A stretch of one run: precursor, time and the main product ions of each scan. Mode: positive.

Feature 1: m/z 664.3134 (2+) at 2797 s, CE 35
531.590 (10), 534.800 (10), 603.451 (21), 604.390 (20), 614.027 (45), 631.689 (28), 634.397 (10), 645.358 (51), 646.387 (100), 654.747 (11), 744.029 (15), 779.718 (19), 804.883 (17), 991.087 (32)

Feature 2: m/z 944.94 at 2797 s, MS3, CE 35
825.834 (25), 869.437 (44), 876.545 (22), 894.314 (63), 898.367 (71), 914.618 (79), 915.412 (24), 916.479 (29), 921.075 (23), 921.750 (36), 924.619 (27), 926.074 (100), 929.118 (52), 933.374 (24)

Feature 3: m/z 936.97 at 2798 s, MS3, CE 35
744.813 (19), 822.536 (11), 838.706 (21), 861.211 (31), 868.886 (34), 873.096 (17), 889.776 (18), 890.458 (100), 896.264 (14), 911.906 (31), 913.783 (18), 914.490 (21), 918.490 (13), 925.894 (30)

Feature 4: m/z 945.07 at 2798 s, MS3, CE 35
837.587 (22), 869.752 (36), 889.419 (27), 893.892 (68), 908.384 (26), 910.101 (39), 913.671 (43), 917.581 (38), 921.337 (28), 925.309 (29), 926.428 (100), 928.479 (48), 929.350 (48), 933.523 (30)

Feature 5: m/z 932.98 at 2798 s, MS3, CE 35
787.482 (6), 829.949 (6), 850.753 (20), 858.014 (31), 886.652 (54), 888.989 (10), 889.730 (48), 893.732 (44), 899.085 (28), 905.549 (29), 909.743 (79), 913.423 (25), 914.583 (100), 918.535 (21)

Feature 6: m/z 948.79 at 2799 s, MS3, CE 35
895.322 (13), 897.510 (8), 902.167 (38), 909.431 (10), 912.024 (8), 916.643 (6), 923.788 (6), 925.720 (24), 926.493 (6), 928.329 (33), 930.066 (10), 931.120 (9), 932.815 (100), 936.955 (6)

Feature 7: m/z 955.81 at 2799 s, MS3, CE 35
891.449 (10), 893.318 (17), 902.539 (10), 905.086 (45), 909.443 (99), 929.859 (8), 930.765 (13), 932.683 (29), 934.545 (15), 935.362 (54), 936.692 (39), 939.860 (100), 940.467 (17), 941.655 (9)

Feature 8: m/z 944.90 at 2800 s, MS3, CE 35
869.581 (47), 876.450 (21), 885.628 (33), 887.084 (20), 891.185 (30), 894.077 (80), 898.365 (43), 900.904 (100), 912.734 (32), 917.040 (28), 924.188 (22), 925.915 (35), 928.908 (65), 933.344 (26)

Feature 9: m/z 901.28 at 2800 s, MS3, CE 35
288.600 (6), 824.127 (42), 828.280 (36), 832.531 (41), 847.557 (60), 854.692 (30), 858.961 (39), 866.041 (24), 868.420 (26), 869.835 (19), 871.697 (14), 873.030 (30), 876.306 (100), 879.711 (19)

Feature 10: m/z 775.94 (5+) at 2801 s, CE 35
760.805 (20), 860.027 (45), 866.874 (38), 867.540 (23), 901.368 (58), 902.499 (24), 927.141 (59), 932.870 (63), 936.964 (84), 944.535 (24), 945.153 (100), 950.799 (16), 1123.113 (27), 1997.072 (20)

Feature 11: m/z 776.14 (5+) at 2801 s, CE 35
755.680 (22), 761.046 (35), 859.990 (31), 867.226 (80), 900.934 (33), 901.763 (74), 902.738 (25), 927.005 (48), 932.852 (100), 937.010 (83), 944.581 (60), 945.223 (89), 951.844 (33), 1929.357 (24)

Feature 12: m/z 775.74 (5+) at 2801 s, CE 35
760.916 (18), 859.991 (26), 867.045 (52), 894.233 (20), 901.313 (66), 927.172 (41), 932.813 (59), 936.855 (86), 944.806 (100), 951.099 (28), 951.895 (20), 1122.476 (32), 1941.534 (19), 1998.535 (14)

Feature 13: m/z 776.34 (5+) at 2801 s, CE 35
760.990 (36), 867.179 (100), 901.029 (36), 901.676 (96), 902.573 (49), 927.390 (84), 932.801 (76), 933.542 (48), 936.615 (44), 937.224 (69), 944.707 (88), 945.337 (66), 951.804 (48), 1122.493 (43)

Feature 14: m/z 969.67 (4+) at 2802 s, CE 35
918.876 (6), 922.966 (10), 923.616 (5), 945.602 (8), 946.635 (9), 950.528 (4), 1140.017 (7), 1186.382 (5), 1192.101 (9), 1195.576 (8), 1201.524 (100), 1882.850 (6), 1955.156 (10), 1960.020 (11)

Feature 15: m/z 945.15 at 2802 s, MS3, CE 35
821.585 (23), 869.463 (17), 876.124 (36), 889.561 (12), 898.148 (43), 900.430 (24), 903.962 (9), 922.167 (19), 925.801 (10), 926.622 (33), 929.132 (100), 933.553 (18), 934.256 (8), 935.782 (18)

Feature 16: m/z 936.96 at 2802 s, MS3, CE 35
711.752 (13), 801.207 (8), 868.666 (100), 869.849 (24), 885.606 (16), 890.608 (25), 893.152 (23), 895.538 (11), 902.953 (24), 904.636 (18), 906.167 (8), 918.154 (64), 919.707 (12), 928.113 (32)

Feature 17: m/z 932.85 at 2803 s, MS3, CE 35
320.294 (11), 486.690 (13), 659.537 (12), 853.364 (61), 868.956 (48), 882.342 (74), 884.141 (37), 900.985 (79), 903.240 (14), 905.549 (88), 908.067 (88), 910.963 (57), 912.842 (26), 913.960 (100)

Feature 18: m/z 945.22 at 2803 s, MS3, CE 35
865.705 (24), 876.713 (28), 877.602 (44), 879.723 (20), 893.618 (37), 898.520 (100), 901.340 (20), 902.761 (19), 912.769 (40), 917.626 (21), 921.642 (90), 923.953 (23), 925.877 (48), 929.213 (83)

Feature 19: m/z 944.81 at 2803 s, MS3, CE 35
853.014 (40), 875.889 (30), 898.098 (69), 905.351 (30), 907.870 (32), 915.328 (31), 916.886 (42), 920.364 (23), 921.408 (44), 924.197 (28), 925.983 (55), 929.257 (100), 933.759 (33), 934.604 (20)

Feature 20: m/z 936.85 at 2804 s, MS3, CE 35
715.628 (44), 861.457 (59), 871.480 (24), 879.331 (46), 881.939 (41), 885.676 (52), 890.526 (36), 904.213 (23), 906.150 (55), 906.914 (45), 913.534 (41), 914.166 (22), 918.234 (100), 921.124 (4)

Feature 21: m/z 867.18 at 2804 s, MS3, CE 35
624.583 (12), 629.794 (28), 812.951 (27), 816.496 (46), 824.033 (18), 827.781 (11), 838.537 (30), 842.109 (100), 843.219 (98), 848.799 (39), 849.419 (23), 852.363 (37), 853.001 (74), 855.658 (80)

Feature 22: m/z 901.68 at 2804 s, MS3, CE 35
795.186 (41), 796.300 (31), 800.139 (34), 815.529 (31), 862.162 (41), 870.739 (21), 873.117 (50), 876.166 (52), 876.866 (91), 880.220 (35), 883.376 (98), 884.185 (23), 887.156 (100), 890.212 (42)

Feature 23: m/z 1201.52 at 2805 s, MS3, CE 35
1129.749 (59), 1130.517 (18), 1138.949 (81), 1139.811 (100), 1146.328 (31), 1149.361 (20), 1155.411 (35), 1156.232 (26), 1157.482 (21), 1167.923 (34), 1180.359 (48), 1180.997 (34), 1186.105 (82), 1186.723 (83)

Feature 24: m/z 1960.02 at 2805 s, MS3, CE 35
1847.720 (8), 1892.461 (11), 1894.693 (100), 1910.607 (12), 1913.341 (13), 1919.989 (8), 1925.956 (11), 1934.565 (17), 1940.370 (15), 1943.568 (8), 1944.265 (16), 1949.646 (12), 1953.664 (21), 1955.084 (12)

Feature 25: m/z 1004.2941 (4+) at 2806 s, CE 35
1129.266 (41), 1841.014 (37), 1901.809 (18), 1934.027 (22), 1949.150 (22), 1959.492 (21), 1961.299 (92), 1966.843 (62), 1973.345 (21), 1988.373 (34), 1991.506 (79), 1992.530 (72), 1993.910 (100), 1998.143 (18)

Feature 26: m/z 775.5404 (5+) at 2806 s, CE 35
760.935 (15), 860.142 (16), 866.835 (25), 867.448 (17), 894.610 (12), 901.393 (45), 902.469 (17), 927.124 (45), 932.850 (45), 937.060 (42), 944.894 (100), 950.855 (13), 951.927 (33), 1122.378 (10)

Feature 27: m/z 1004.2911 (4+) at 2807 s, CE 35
756.184 (10), 1129.054 (11), 1834.146 (21), 1927.976 (12), 1942.007 (19), 1947.042 (15), 1948.436 (25), 1973.051 (55), 1974.719 (100), 1978.353 (24), 1980.094 (30), 1981.719 (10), 1987.959 (24), 1989.290 (66)

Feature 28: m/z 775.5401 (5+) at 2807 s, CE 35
761.185 (42), 860.178 (31), 867.463 (37), 901.300 (55), 902.206 (26), 927.231 (47), 933.040 (75), 936.663 (32), 937.271 (42), 944.658 (100), 945.323 (59), 951.145 (36), 952.120 (39), 1946.355 (23)

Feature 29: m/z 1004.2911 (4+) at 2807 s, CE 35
630.468 (9), 945.471 (11), 974.566 (7), 1129.299 (100), 1130.108 (9), 1266.358 (21), 1871.903 (7), 1899.479 (12), 1917.402 (8), 1949.023 (11), 1960.469 (7), 1966.504 (23), 1967.274 (6), 1995.024 (9)

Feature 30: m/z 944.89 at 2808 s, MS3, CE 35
811.792 (20), 846.768 (26), 869.624 (42), 890.970 (51), 893.726 (53), 894.467 (31), 898.307 (29), 901.128 (24), 921.238 (28), 921.876 (43), 925.687 (29), 928.391 (61), 929.335 (57), 933.290 (100)

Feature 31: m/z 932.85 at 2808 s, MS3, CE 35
787.400 (18), 816.102 (49), 868.814 (26), 882.219 (60), 885.966 (58), 889.201 (35), 896.030 (38), 896.925 (42), 903.388 (69), 907.909 (100), 909.657 (76), 914.166 (15), 918.465 (88), 922.241 (64)

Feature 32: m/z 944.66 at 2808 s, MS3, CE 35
863.417 (10), 869.332 (19), 882.503 (10), 887.378 (10), 894.132 (18), 896.205 (10), 898.078 (100), 911.155 (12), 912.006 (8), 915.503 (15), 921.518 (71), 924.774 (8), 928.779 (35), 933.946 (18)

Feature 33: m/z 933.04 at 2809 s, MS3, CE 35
487.612 (14), 546.478 (6), 744.622 (11), 817.037 (11), 879.207 (42), 896.624 (23), 901.314 (23), 909.564 (46), 914.281 (100), 918.594 (69), 921.888 (24)

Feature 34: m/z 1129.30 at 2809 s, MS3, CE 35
851.050 (36), 965.917 (96), 974.600 (91), 997.271 (36), 1013.014 (37), 1020.878 (44), 1030.586 (52), 1042.333 (57), 1047.523 (82), 1056.464 (100), 1075.072 (53), 1086.824 (87), 1091.748 (69), 1114.107 (90)

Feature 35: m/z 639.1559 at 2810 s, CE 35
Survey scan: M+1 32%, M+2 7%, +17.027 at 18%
207.160 (44), 387.126 (13), 415.050 (22), 477.202 (17), 499.685 (13), 546.805 (19), 595.093 (19), 596.127 (22), 597.381 (13), 600.075 (13), 607.303 (28), 619.586 (13), 620.805 (100), 621.485 (21)

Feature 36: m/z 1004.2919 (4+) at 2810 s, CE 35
630.521 (8), 1129.027 (45), 1266.013 (7), 1898.972 (6), 1943.510 (8), 1966.473 (12), 1980.267 (6), 1986.320 (7), 1991.995 (11), 1999.018 (100)

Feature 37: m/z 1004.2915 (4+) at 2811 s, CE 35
977.791 (13), 1128.958 (23), 1129.766 (13), 1895.103 (13), 1933.017 (100), 1945.451 (14), 1952.677 (32), 1953.469 (19), 1955.664 (18), 1956.399 (34), 1967.585 (45), 1975.566 (13), 1976.346 (21), 1979.172 (25)

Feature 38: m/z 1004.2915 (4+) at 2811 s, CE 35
630.364 (7), 950.102 (9), 1123.414 (7), 1129.275 (100), 1266.458 (16), 1930.749 (6), 1961.394 (24), 1967.898 (54), 1976.591 (36), 1978.882 (13), 1984.270 (17), 1996.751 (42), 1998.581 (7), 1999.498 (7)

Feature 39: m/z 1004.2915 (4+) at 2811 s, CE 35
630.448 (10), 945.623 (5), 1129.467 (82), 1266.565 (15), 1932.762 (6), 1985.060 (100)

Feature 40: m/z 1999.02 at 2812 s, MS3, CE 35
1915.156 (9), 1921.190 (16), 1921.945 (92), 1926.624 (10), 1939.792 (43), 1945.214 (10), 1965.113 (15), 1972.450 (12), 1973.934 (100), 1978.102 (22), 1984.686 (9), 1988.277 (34), 1989.430 (15), 1996.105 (93)

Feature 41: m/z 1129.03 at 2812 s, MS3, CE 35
465.343 (24), 483.301 (22), 575.343 (15), 673.425 (18), 733.435 (100), 818.477 (43), 892.663 (85), 965.909 (63), 1004.076 (46), 1008.623 (45), 1048.446 (72), 1063.904 (15), 1091.312 (65), 1095.805 (38)

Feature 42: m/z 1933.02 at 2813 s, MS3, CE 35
1728.736 (24), 1755.708 (9), 1824.258 (84), 1845.716 (18), 1853.835 (28), 1883.224 (36), 1884.255 (30), 1899.606 (100), 1903.503 (9), 1908.399 (8), 1913.959 (12), 1916.543 (14), 1917.312 (30), 1918.924 (18)

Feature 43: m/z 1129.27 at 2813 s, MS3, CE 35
334.016 (21), 624.141 (24), 659.290 (30), 679.270 (36), 861.667 (42), 910.686 (40), 933.079 (57), 965.958 (20), 1011.159 (21), 1042.270 (54), 1059.169 (23), 1069.104 (30), 1074.852 (100), 1085.816 (32)

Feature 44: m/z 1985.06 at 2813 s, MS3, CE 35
1883.405 (52), 1909.384 (28), 1913.431 (19), 1931.193 (18), 1935.002 (18), 1938.350 (26), 1950.225 (14), 1952.077 (16), 1953.800 (15), 1957.401 (28), 1970.614 (16), 1974.630 (35), 1975.352 (20), 1980.556 (100)

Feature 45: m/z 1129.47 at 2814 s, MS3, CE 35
701.840 (43), 765.875 (33), 1015.306 (63), 1037.262 (83), 1042.337 (39), 1049.404 (55), 1052.248 (88), 1056.833 (88), 1067.796 (37), 1085.669 (38), 1091.648 (46), 1092.599 (51), 1108.882 (100), 1114.296 (86)

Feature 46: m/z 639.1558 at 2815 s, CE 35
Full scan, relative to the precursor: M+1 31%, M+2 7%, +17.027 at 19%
207.032 (100), 415.001 (10), 416.802 (6), 423.069 (17), 432.096 (14), 440.226 (12), 507.108 (7), 605.979 (10), 607.140 (14), 615.211 (9), 619.494 (7), 620.397 (16), 621.040 (79), 622.276 (6)

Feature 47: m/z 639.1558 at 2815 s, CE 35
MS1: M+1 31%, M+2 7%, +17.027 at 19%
207.079 (100), 294.175 (13), 327.330 (10), 447.410 (30), 508.352 (8), 519.209 (34), 539.041 (48), 575.406 (76), 615.482 (41), 621.179 (62), 621.875 (34), 622.784 (13)

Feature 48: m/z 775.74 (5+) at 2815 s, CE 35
898.293 (4), 901.297 (7), 927.235 (10), 932.780 (6), 936.846 (41), 940.265 (6), 941.341 (8), 944.820 (100), 951.827 (26)

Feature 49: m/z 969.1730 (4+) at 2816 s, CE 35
918.625 (22), 923.397 (72), 936.828 (11), 939.818 (12), 944.746 (26), 946.517 (21), 950.640 (11), 958.174 (19), 1139.513 (14), 1192.025 (28), 1201.159 (76), 1201.843 (100), 1253.381 (11), 1259.425 (44)

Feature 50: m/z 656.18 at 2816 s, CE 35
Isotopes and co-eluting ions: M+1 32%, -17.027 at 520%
315.192 (59), 441.074 (18), 444.002 (15), 512.517 (17), 539.362 (22), 605.253 (26), 638.043 (100), 643.169 (42)

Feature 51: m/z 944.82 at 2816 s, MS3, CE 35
862.240 (10), 879.595 (14), 884.692 (12), 891.423 (25), 893.865 (56), 898.307 (100), 900.650 (11), 912.324 (24), 914.548 (15), 919.025 (13), 921.280 (29), 928.873 (17), 929.540 (10), 933.474 (24)

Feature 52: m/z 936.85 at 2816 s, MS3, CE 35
881.761 (29), 883.638 (21), 890.334 (69), 893.046 (13), 894.402 (20), 897.629 (53), 901.395 (20), 907.344 (59), 908.980 (27), 912.032 (100), 914.977 (23), 918.933 (66), 920.738 (13), 925.467 (49)

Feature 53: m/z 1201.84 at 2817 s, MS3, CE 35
1099.240 (18), 1130.049 (92), 1130.850 (21), 1133.667 (22), 1139.391 (100), 1146.721 (20), 1156.648 (19), 1160.164 (18), 1163.500 (29), 1177.804 (22), 1180.219 (30), 1183.937 (21), 1185.998 (61), 1186.875 (65)

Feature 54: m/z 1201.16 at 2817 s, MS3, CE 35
1097.716 (12), 1117.646 (14), 1124.591 (17), 1130.090 (57), 1139.191 (85), 1143.328 (17), 1145.973 (32), 1155.760 (16), 1168.172 (25), 1172.086 (15), 1177.147 (24), 1180.817 (26), 1186.712 (100), 1191.847 (26)

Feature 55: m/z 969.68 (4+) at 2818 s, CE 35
916.456 (16), 923.246 (99), 937.080 (15), 940.331 (17), 944.991 (38), 946.924 (15), 951.050 (16), 958.382 (24), 1139.205 (22), 1191.815 (23), 1201.375 (100), 1202.025 (51), 1259.149 (21), 1259.880 (36)

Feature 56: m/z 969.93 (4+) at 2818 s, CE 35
918.638 (37), 923.032 (70), 923.702 (67), 939.685 (25), 944.994 (42), 945.809 (24), 950.721 (25), 958.278 (29), 1192.262 (28), 1201.155 (100), 1201.776 (69), 1202.400 (53), 1259.419 (61), 1996.560 (36)

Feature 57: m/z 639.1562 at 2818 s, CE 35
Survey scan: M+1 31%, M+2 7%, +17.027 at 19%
207.169 (24), 345.144 (37), 455.228 (23), 477.402 (25), 549.306 (23), 582.609 (27), 588.169 (62), 597.062 (21), 597.711 (41), 604.035 (26), 607.280 (47), 615.711 (33), 621.079 (100), 630.324 (22)

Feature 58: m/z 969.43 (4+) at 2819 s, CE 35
916.027 (16), 918.730 (16), 923.188 (54), 944.569 (11), 945.231 (13), 951.026 (14), 958.215 (18), 1139.238 (17), 1186.443 (10), 1192.085 (21), 1201.459 (100), 1259.710 (22), 1965.203 (25), 1995.747 (16)

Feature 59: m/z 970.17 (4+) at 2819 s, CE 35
916.618 (11), 918.720 (23), 923.384 (74), 944.892 (24), 950.677 (16), 951.450 (14), 958.127 (15), 1186.762 (12), 1192.472 (13), 1201.410 (100), 1202.348 (42), 1259.719 (34), 1984.557 (14), 1990.655 (25)

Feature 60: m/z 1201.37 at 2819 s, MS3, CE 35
1118.198 (19), 1124.478 (19), 1129.824 (28), 1133.599 (16), 1139.292 (100), 1139.989 (42), 1149.168 (18), 1150.544 (34), 1168.632 (24), 1176.812 (24), 1182.477 (13), 1186.358 (71), 1187.199 (15), 1192.258 (16)

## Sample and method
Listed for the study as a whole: food metagenome, blank sample
Instrument: LTQ-FT (Thermo Fisher Scientific)
Sample: food: Tofu; organism: food metagenome
Project: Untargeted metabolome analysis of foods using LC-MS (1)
